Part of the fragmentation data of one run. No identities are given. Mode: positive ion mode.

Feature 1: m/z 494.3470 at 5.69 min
85.033: 248
123.047: 417
144.105: 54
165.093: 58
305.248: 89
333.243: 539
334.247: 137
435.274: 116
436.276: 52
494.347: 1000

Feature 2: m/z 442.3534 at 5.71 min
85.033: 518
86.036: 25
95.090: 36
107.090: 26
109.106: 33
121.105: 30
144.105: 117
161.134: 28
263.239: 43
442.353: 1000

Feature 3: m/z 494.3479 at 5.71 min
85.033: 289
123.047: 487
124.051: 53
144.105: 100
165.092: 49
305.249: 140
333.244: 603
334.249: 171
435.274: 118
494.348: 1000

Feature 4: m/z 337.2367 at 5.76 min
119.090: 27
131.089: 23
135.120: 24
165.022: 33
228.053: 21
231.096: 26
282.031: 23
319.214: 26
335.220: 106
337.237: 1000

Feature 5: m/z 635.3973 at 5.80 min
131.073: 6
536.239: 9
563.378: 180
564.381: 58
565.384: 12
635.398: 1000

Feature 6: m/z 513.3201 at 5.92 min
162.115: 24
221.128: 25
429.228: 28
445.224: 41
446.229: 33
447.245: 56
449.259: 37
465.251: 95
511.303: 307
513.319: 1000

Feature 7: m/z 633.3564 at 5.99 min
85.032: 72
117.073: 79
130.054: 139
131.073: 79
144.104: 76
411.252: 82
515.299: 59
536.232: 59
563.376: 184
633.357: 1000

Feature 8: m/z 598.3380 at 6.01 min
146.064: 233
162.058: 1000
162.116: 124
163.061: 111
190.052: 573
208.062: 774
209.067: 82
355.263: 633
356.267: 231
462.266: 90

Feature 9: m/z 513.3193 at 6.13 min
118.090: 19
124.044: 25
184.076: 22
415.285: 27
431.249: 45
449.257: 73
467.270: 29
495.303: 11
511.304: 181
513.319: 1000

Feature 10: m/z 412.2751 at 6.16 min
107.089: 107
135.121: 124
147.120: 100
149.135: 99
161.136: 118
215.182: 113
243.212: 95
247.171: 139
357.280: 1000
358.284: 259

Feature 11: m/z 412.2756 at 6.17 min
133.105: 140
135.120: 177
147.120: 123
149.135: 150
161.135: 159
215.182: 144
247.172: 129
261.186: 117
357.281: 1000
358.284: 221

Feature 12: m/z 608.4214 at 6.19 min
357.281: 1000
358.283: 264
413.237: 84
429.233: 90
431.248: 171
447.243: 246
448.249: 62
449.259: 400
450.261: 149
467.269: 160

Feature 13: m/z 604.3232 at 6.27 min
146.065: 46
165.095: 37
174.057: 38
192.069: 83
214.050: 1000
215.053: 85
413.267: 384
414.270: 141
431.278: 63
604.324: 951

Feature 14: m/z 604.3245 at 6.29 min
146.062: 33
192.070: 40
214.049: 1000
215.052: 136
355.261: 41
356.268: 29
413.267: 403
414.270: 128
431.277: 37
604.325: 872

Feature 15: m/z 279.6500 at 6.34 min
86.100: 224
104.110: 147
125.005: 397
131.006: 146
154.946: 172
172.957: 168
181.030: 236
184.076: 1000
216.983: 129
240.101: 273

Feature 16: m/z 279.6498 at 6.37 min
86.101: 270
104.111: 194
112.996: 192
125.003: 581
136.936: 244
172.956: 176
180.962: 241
184.077: 1000
198.972: 175
240.101: 205

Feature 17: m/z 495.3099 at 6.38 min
104.113: 43
165.095: 147
184.075: 176
327.196: 61
333.244: 56
439.321: 38
457.230: 47
461.294: 40
493.250: 47
495.309: 1000

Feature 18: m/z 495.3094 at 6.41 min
121.105: 40
161.137: 43
165.095: 163
184.077: 53
327.195: 46
337.271: 43
411.251: 121
412.254: 35
457.231: 59
495.309: 1000

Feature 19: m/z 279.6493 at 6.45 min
86.101: 196
104.111: 528
112.995: 320
125.003: 296
131.005: 232
136.934: 264
154.945: 213
180.959: 244
184.076: 1000
198.970: 302

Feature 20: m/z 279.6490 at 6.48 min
86.100: 196
104.111: 420
112.995: 260
125.003: 259
136.933: 204
154.944: 268
162.950: 199
180.961: 211
184.076: 1000
198.970: 245

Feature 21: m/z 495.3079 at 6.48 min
165.094: 93
184.075: 83
188.147: 35
222.128: 160
327.193: 84
335.213: 42
355.187: 27
411.250: 82
412.252: 36
495.307: 1000

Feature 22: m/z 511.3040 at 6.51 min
104.110: 34
135.121: 28
184.077: 123
337.276: 39
369.205: 46
371.189: 26
493.291: 58
494.304: 35
509.288: 101
511.301: 1000

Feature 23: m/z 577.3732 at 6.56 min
97.069: 214
141.021: 565
159.032: 195
179.052: 237
257.191: 324
271.205: 205
365.324: 240
383.332: 1000
384.336: 400
401.347: 364

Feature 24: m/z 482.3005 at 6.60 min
97.107: 101
131.075: 104
184.075: 141
308.297: 1000
309.301: 136
446.285: 177
446.792: 119
479.269: 95
479.304: 91
482.296: 792

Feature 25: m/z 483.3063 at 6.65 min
165.095: 43
184.075: 65
308.296: 136
309.304: 44
333.242: 50
339.290: 35
480.276: 34
481.287: 91
481.327: 80
483.307: 1000

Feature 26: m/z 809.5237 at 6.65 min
131.073: 10
353.200: 8
459.245: 7
483.304: 10
496.327: 8
518.319: 16
737.502: 43
738.505: 19
739.506: 6
809.523: 1000

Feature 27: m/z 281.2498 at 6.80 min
81.075: 770
83.091: 664
95.091: 980
97.106: 721
107.089: 696
109.106: 988
123.121: 591
133.105: 976
135.122: 627
184.075: 1000

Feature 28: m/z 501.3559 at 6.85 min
104.112: 13
184.074: 7
337.270: 9
443.253: 19
445.260: 8
498.332: 8
498.359: 10
499.288: 16
499.376: 146
501.355: 1000

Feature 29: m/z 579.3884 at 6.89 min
141.021: 430
187.151: 132
241.198: 197
255.212: 177
259.208: 117
367.337: 1000
368.340: 328
385.347: 626
386.352: 162
577.355: 137

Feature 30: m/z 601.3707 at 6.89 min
163.004: 97
181.014: 69
199.024: 736
217.034: 444
218.037: 45
425.339: 1000
426.344: 326
467.350: 74
599.370: 109
601.369: 901

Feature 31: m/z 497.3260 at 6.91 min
86.100: 14
104.112: 49
125.004: 14
165.093: 10
184.076: 222
313.271: 9
425.350: 10
478.326: 10
495.309: 387
497.326: 1000

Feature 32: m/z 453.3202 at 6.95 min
107.091: 76
109.105: 74
115.041: 174
135.122: 105
151.081: 77
165.094: 258
175.152: 60
187.152: 62
397.277: 60
453.318: 1000

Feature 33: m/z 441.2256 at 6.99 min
95.091: 43
121.104: 40
145.105: 35
149.133: 46
165.094: 268
191.111: 40
203.109: 32
231.142: 45
266.288: 48
441.224: 1000

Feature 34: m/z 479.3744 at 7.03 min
95.088: 103
149.098: 107
165.094: 1000
166.098: 194
177.094: 84
191.108: 83
203.109: 92
205.124: 182
231.140: 93
425.344: 86

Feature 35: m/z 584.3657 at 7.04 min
103.084: 28
131.074: 108
173.135: 29
201.103: 28
230.117: 28
537.346: 51
548.360: 237
548.858: 145
549.354: 31
584.365: 1000

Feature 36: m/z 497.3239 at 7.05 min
93.076: 23
104.111: 44
165.094: 55
184.075: 67
415.249: 30
433.263: 71
451.273: 86
460.301: 47
495.307: 276
497.323: 1000

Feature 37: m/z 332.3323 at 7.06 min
91.059: 536
93.074: 68
240.271: 708
241.270: 74
332.331: 1000

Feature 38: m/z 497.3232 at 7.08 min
89.062: 28
184.075: 101
222.994: 31
415.242: 34
433.257: 70
451.270: 121
460.297: 66
461.311: 39
495.307: 282
497.325: 1000

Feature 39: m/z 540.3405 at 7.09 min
157.103: 20
361.178: 19
419.225: 19
504.327: 83
504.832: 47
505.327: 24
511.332: 30
540.339: 1000

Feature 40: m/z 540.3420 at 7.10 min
117.094: 35
131.074: 29
303.141: 22
361.183: 30
419.226: 29
504.333: 35
504.831: 27
507.500: 23
511.336: 40
540.340: 1000

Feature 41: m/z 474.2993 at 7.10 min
95.090: 54
121.105: 57
137.098: 83
145.105: 54
152.035: 84
165.094: 424
205.124: 68
215.148: 54
438.287: 284
474.300: 1000

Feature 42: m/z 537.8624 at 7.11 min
117.094: 449
131.074: 378
147.069: 317
184.075: 1000
303.138: 261
361.189: 449
504.334: 514
504.822: 259

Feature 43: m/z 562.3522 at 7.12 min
131.073: 52
463.269: 26
526.343: 29
526.836: 44
533.856: 25
562.355: 1000

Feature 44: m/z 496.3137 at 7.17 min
95.090: 21
155.014: 41
184.079: 21
460.300: 32
467.811: 21
493.287: 34
494.305: 21
494.332: 26
496.312: 1000

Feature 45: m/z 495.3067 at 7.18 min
86.100: 7
116.073: 12
122.032: 8
135.121: 7
184.073: 7
331.180: 7
467.307: 7
477.323: 7
493.299: 14
495.308: 1000

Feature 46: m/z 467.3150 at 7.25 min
95.091: 17
151.079: 109
152.079: 16
165.094: 19
176.120: 14
191.108: 18
317.245: 134
318.249: 42
465.299: 37
467.313: 1000

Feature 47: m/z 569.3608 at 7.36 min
117.095: 28
126.024: 21
165.094: 57
166.098: 20
361.188: 19
389.258: 26
419.228: 30
477.270: 23
540.353: 23
569.360: 1000

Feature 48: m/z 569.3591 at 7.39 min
103.042: 23
109.105: 26
149.132: 26
165.095: 79
361.182: 30
501.360: 30
513.294: 27
533.353: 22
533.841: 31
569.360: 1000

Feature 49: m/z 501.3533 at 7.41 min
107.091: 22
131.073: 27
201.098: 29
467.313: 100
467.814: 30
498.343: 41
499.330: 73
499.367: 59
501.356: 1000

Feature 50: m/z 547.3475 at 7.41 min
86.102: 31
104.112: 77
184.077: 206
331.218: 27
341.309: 27
433.241: 31
487.282: 165
523.331: 52
545.357: 54
547.349: 1000

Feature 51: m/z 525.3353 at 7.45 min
86.100: 56
98.989: 43
104.111: 182
184.076: 984
185.079: 65
341.307: 203
342.316: 52
389.219: 47
496.325: 47
525.336: 1000

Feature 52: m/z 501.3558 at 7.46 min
95.089: 20
130.092: 22
135.118: 20
467.318: 21
467.813: 43
498.319: 30
499.287: 25
499.331: 57
499.376: 62
501.356: 1000

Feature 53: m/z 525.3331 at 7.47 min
86.101: 46
104.110: 224
125.004: 100
184.076: 1000
185.078: 69
341.307: 169
342.309: 81
496.331: 73
507.367: 43
525.334: 949

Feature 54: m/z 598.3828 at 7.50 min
131.073: 56
175.133: 22
279.230: 33
562.366: 92
562.873: 57
563.386: 38
593.343: 22
598.383: 1000

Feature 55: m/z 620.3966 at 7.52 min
117.094: 29
121.107: 20
175.136: 49
233.179: 20
313.205: 18
584.372: 49
584.885: 41
617.396: 40
618.409: 28
620.394: 1000

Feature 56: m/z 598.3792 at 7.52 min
117.095: 63
233.178: 28
331.214: 19
457.332: 27
462.266: 17
562.370: 32
562.870: 41
569.383: 25
569.882: 17
598.380: 1000

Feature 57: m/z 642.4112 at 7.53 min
87.049: 22
117.095: 74
165.093: 37
175.135: 23
233.175: 30
449.232: 23
469.370: 47
606.392: 31
613.403: 27
642.408: 1000

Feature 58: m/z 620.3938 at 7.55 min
103.045: 22
117.094: 27
175.137: 43
186.129: 20
233.176: 25
584.374: 18
591.398: 29
591.879: 20
617.394: 19
620.394: 1000

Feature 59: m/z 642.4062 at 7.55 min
103.042: 20
133.091: 19
165.095: 62
233.178: 21
391.196: 21
469.366: 49
642.407: 1000

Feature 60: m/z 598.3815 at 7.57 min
103.043: 20
117.095: 32
175.134: 25
361.186: 23
419.222: 18
477.265: 28
535.311: 19
569.384: 19
596.334: 20
598.381: 1000

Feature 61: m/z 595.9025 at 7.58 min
103.043: 481
117.095: 851
175.136: 1000
477.265: 746
569.369: 519
569.881: 399
592.894: 470
593.347: 429
593.383: 410
594.359: 422

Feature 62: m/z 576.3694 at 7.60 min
115.077: 15
117.094: 43
186.129: 18
276.070: 38
317.161: 26
376.199: 14
433.244: 27
547.374: 16
549.338: 16
576.368: 1000

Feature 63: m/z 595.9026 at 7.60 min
117.094: 1000
175.138: 447
419.224: 612
462.276: 316
477.268: 328
569.374: 387
569.881: 282
592.888: 282
593.350: 262
594.352: 276

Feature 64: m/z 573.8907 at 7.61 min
117.092: 807
175.133: 548
233.177: 520
276.069: 735
375.201: 760
433.243: 530
491.280: 308
547.366: 1000
547.874: 333
549.329: 337

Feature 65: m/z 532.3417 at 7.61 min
131.074: 61
496.334: 422
496.829: 185
497.336: 114
532.339: 1000

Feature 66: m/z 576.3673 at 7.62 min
117.094: 43
175.136: 25
276.067: 48
375.200: 52
433.232: 27
491.273: 21
547.372: 30
549.332: 33
573.372: 24
576.367: 1000

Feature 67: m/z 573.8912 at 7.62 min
115.079: 606
117.094: 758
175.136: 594
317.153: 588
375.199: 758
433.238: 751
491.296: 727
547.366: 1000
547.878: 461

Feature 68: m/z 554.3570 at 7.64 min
117.095: 44
175.137: 36
313.272: 37
389.214: 31
525.858: 56
554.355: 1000

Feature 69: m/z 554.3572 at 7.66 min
99.086: 22
117.096: 40
145.089: 28
175.136: 36
313.204: 21
313.278: 23
525.342: 23
554.355: 1000

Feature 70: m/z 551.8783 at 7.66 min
117.094: 883
175.137: 383
313.273: 398
389.213: 299
487.326: 330
505.308: 477
525.356: 1000

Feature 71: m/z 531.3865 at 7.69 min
496.333: 46
496.829: 31
529.337: 45
531.386: 1000

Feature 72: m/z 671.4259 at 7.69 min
117.094: 64
131.074: 58
186.127: 29
635.414: 56
669.349: 34
671.431: 1000

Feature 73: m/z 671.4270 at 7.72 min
103.044: 30
117.094: 54
175.136: 30
233.178: 24
255.160: 23
313.199: 24
391.196: 23
635.410: 23
642.928: 23
671.428: 1000

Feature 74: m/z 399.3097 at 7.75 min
163.154: 53
175.019: 117
231.081: 65
399.310: 1000

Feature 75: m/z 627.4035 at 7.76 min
103.044: 16
117.096: 47
175.137: 25
186.127: 16
477.266: 15
535.315: 18
593.368: 16
598.393: 15
598.896: 17
627.402: 1000

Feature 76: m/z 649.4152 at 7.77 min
87.050: 18
103.043: 19
117.096: 34
157.107: 19
175.135: 30
347.169: 20
471.376: 23
620.408: 18
637.381: 30
649.416: 1000

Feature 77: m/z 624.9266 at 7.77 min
103.042: 116
117.095: 343
175.137: 227
361.187: 116
419.224: 125
540.006: 132
598.394: 158
598.902: 135
622.030: 1000
623.033: 257

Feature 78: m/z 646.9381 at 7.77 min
103.043: 553
117.095: 921
175.134: 628
233.179: 474
347.166: 441
463.254: 494
471.382: 1000
643.417: 544
643.921: 418
645.402: 354

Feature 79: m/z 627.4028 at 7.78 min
87.049: 15
117.095: 42
175.135: 32
361.185: 24
477.261: 16
535.308: 22
593.353: 15
598.407: 25
598.901: 25
627.402: 1000

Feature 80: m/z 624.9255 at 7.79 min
117.095: 393
175.137: 234
233.177: 298
361.182: 145
477.269: 141
535.306: 147
598.907: 137
621.415: 203
622.031: 1000
623.035: 207

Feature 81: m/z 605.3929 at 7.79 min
99.085: 16
161.084: 19
165.094: 176
175.134: 33
375.196: 18
431.388: 24
433.238: 17
576.384: 37
603.415: 16
605.389: 1000

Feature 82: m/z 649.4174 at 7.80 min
99.085: 30
117.096: 62
175.138: 39
471.383: 125
472.381: 53
637.372: 36
646.477: 32
647.418: 62
647.477: 31
649.417: 1000

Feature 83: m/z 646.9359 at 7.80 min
99.085: 215
117.095: 308
175.132: 267
389.254: 230
471.376: 1000
472.392: 232
579.335: 234
643.436: 488
643.929: 323
645.419: 269

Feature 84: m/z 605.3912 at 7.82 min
103.043: 27
117.096: 42
165.094: 161
375.198: 36
433.237: 25
471.353: 29
491.284: 23
576.386: 27
603.403: 31
605.390: 1000

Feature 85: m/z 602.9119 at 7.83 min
117.095: 1000
157.123: 454
165.094: 888
233.177: 398
375.206: 450
433.242: 458
491.280: 430
549.330: 639
576.386: 751
599.402: 466

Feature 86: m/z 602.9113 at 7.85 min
103.046: 430
117.095: 793
165.095: 948
167.146: 415
175.135: 477
265.048: 565
599.400: 1000
599.900: 585
601.365: 679

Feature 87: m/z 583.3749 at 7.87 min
117.094: 44
145.089: 20
175.138: 18
339.291: 41
389.212: 18
447.253: 18
554.370: 49
554.866: 36
555.389: 23
583.377: 1000

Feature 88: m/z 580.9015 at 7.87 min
117.093: 1000
157.125: 597
175.138: 935
233.178: 552
339.291: 753
389.221: 565
447.258: 708
554.379: 941
554.876: 662
577.875: 571

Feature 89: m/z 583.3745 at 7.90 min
117.057: 45
145.091: 52
339.296: 32
389.213: 26
447.265: 26
505.297: 25
554.371: 67
554.876: 31
563.343: 31
583.376: 1000

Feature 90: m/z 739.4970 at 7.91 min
86.101: 216
116.075: 71
117.095: 66
120.085: 164
263.142: 337
459.359: 246
460.363: 65
477.365: 71
737.485: 1000
737.989: 873

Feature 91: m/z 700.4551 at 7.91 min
81.035: 19
99.084: 23
117.095: 93
175.138: 45
233.178: 19
313.199: 24
565.342: 19
623.367: 21
665.408: 19
700.451: 1000

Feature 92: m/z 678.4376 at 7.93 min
103.042: 30
108.090: 41
117.094: 78
131.076: 25
175.136: 50
233.186: 27
371.241: 24
389.252: 27
642.933: 26
678.436: 1000

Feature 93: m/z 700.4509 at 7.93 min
117.095: 90
157.107: 33
175.136: 49
233.177: 49
313.198: 23
389.252: 39
391.195: 23
507.279: 27
681.395: 23
700.449: 1000

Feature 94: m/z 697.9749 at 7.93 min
87.050: 449
99.085: 454
108.090: 457
115.079: 500
117.094: 1000
175.135: 840
233.174: 516
449.236: 462
694.460: 819
694.953: 503

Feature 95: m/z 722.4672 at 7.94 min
87.045: 38
103.044: 30
117.096: 150
157.106: 26
175.137: 81
233.176: 73
377.173: 31
551.304: 30
667.389: 32
722.464: 1000

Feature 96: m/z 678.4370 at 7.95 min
117.095: 67
157.105: 27
175.135: 68
186.126: 21
233.177: 30
405.207: 28
521.294: 30
649.438: 26
649.935: 21
678.436: 1000

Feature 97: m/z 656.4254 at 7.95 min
103.044: 23
117.094: 40
175.136: 45
205.111: 20
233.173: 23
361.184: 23
419.229: 21
477.265: 24
593.344: 19
656.422: 1000

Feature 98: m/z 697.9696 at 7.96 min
103.044: 289
117.095: 520
147.070: 234
158.078: 207
175.137: 507
331.212: 227
681.405: 233
693.957: 273
694.460: 1000
694.964: 686

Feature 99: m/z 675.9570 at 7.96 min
117.094: 592
133.090: 308
157.106: 385
157.125: 504
175.134: 1000
233.176: 766
405.214: 326
521.294: 339
672.449: 657
672.951: 324

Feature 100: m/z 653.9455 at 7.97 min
103.044: 568
115.079: 394
117.095: 991
157.123: 411
175.136: 1000
233.178: 621
477.269: 431
535.311: 370
627.417: 633
651.391: 568

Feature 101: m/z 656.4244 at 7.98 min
117.095: 58
175.135: 39
186.127: 21
313.196: 22
419.224: 22
477.267: 33
535.310: 23
593.348: 32
651.388: 24
656.422: 1000

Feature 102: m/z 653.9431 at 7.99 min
117.094: 983
157.124: 358
175.135: 1000
233.174: 401
361.185: 422
419.228: 394
477.266: 297
627.921: 450
650.438: 691
651.391: 535

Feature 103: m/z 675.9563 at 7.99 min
103.043: 438
117.096: 775
175.135: 469
186.128: 254
233.175: 267
347.175: 315
405.208: 250
521.294: 262
672.449: 1000
672.955: 573

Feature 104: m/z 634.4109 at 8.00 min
99.083: 22
103.042: 19
117.093: 38
175.135: 38
233.177: 19
313.201: 23
491.283: 22
605.402: 19
605.909: 27
634.409: 1000

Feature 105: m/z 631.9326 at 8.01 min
103.042: 618
117.094: 1000
157.108: 597
175.135: 803
186.128: 321
317.161: 321
375.198: 624
389.256: 388
491.290: 561
605.404: 667

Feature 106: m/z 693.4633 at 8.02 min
117.096: 218
131.074: 144
175.134: 109
282.285: 78
656.420: 95
656.925: 109
667.422: 85
690.435: 158
691.460: 419
693.457: 1000

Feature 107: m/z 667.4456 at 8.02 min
103.044: 734
115.081: 814
117.094: 1000
133.087: 400
175.131: 771
389.247: 462
634.911: 619
664.415: 895
665.421: 476
665.487: 657

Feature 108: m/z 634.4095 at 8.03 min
103.042: 22
117.096: 42
157.108: 22
175.135: 28
389.247: 21
433.238: 28
491.294: 19
605.408: 28
607.371: 29
634.409: 1000

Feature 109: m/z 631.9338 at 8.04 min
115.079: 372
117.095: 605
133.090: 428
175.134: 1000
233.175: 560
433.247: 519
491.281: 398
607.373: 677
628.423: 733
628.921: 534

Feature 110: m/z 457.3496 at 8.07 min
147.122: 43
162.025: 67
165.094: 349
166.099: 72
457.350: 1000

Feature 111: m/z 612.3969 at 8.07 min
117.095: 44
184.073: 18
297.247: 19
313.198: 20
331.210: 28
389.222: 24
447.255: 40
583.392: 35
583.896: 28
612.397: 1000

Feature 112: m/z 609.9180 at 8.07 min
117.094: 1000
279.231: 349
389.218: 528
447.253: 611
505.297: 476
583.401: 607
583.888: 607
606.408: 337

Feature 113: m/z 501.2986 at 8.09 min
322.867: 27
332.094: 25
481.329: 23
499.238: 37
499.340: 1000
501.298: 789

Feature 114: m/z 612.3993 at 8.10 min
117.095: 63
233.179: 28
389.218: 28
447.256: 21
447.293: 18
505.295: 23
563.332: 26
583.396: 44
583.899: 41
612.398: 1000

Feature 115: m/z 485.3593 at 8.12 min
321.279: 291
322.281: 79
331.257: 45
482.261: 117
482.367: 84
483.270: 59
483.301: 70
483.379: 1000
485.360: 631

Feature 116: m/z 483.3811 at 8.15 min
165.094: 44
166.097: 30
321.281: 79
399.326: 43
480.309: 31
481.258: 269
481.319: 44
481.371: 242
483.381: 1000

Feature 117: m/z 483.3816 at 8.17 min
165.092: 29
321.277: 73
399.327: 32
453.370: 57
481.255: 97
481.367: 163
483.381: 1000

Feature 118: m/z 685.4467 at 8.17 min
117.096: 55
157.108: 32
175.136: 43
233.174: 25
313.198: 21
331.214: 21
419.228: 25
535.306: 32
593.352: 33
685.443: 1000

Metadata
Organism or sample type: Mus musculus
MS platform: impact
Preparation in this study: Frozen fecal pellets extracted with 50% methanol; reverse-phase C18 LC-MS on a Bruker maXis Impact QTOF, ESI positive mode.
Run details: time: day 3 post-infection; extract: 50% methanol; material: feces; infection phase: post; method: LC-MS C18 positive ESI, maXis Impact; treatment: Trypanosoma cruzi infection (CL+Luc); health: Chagas disease (infected); latitude and longitude as deposited: 32.84 N, 117.26 W
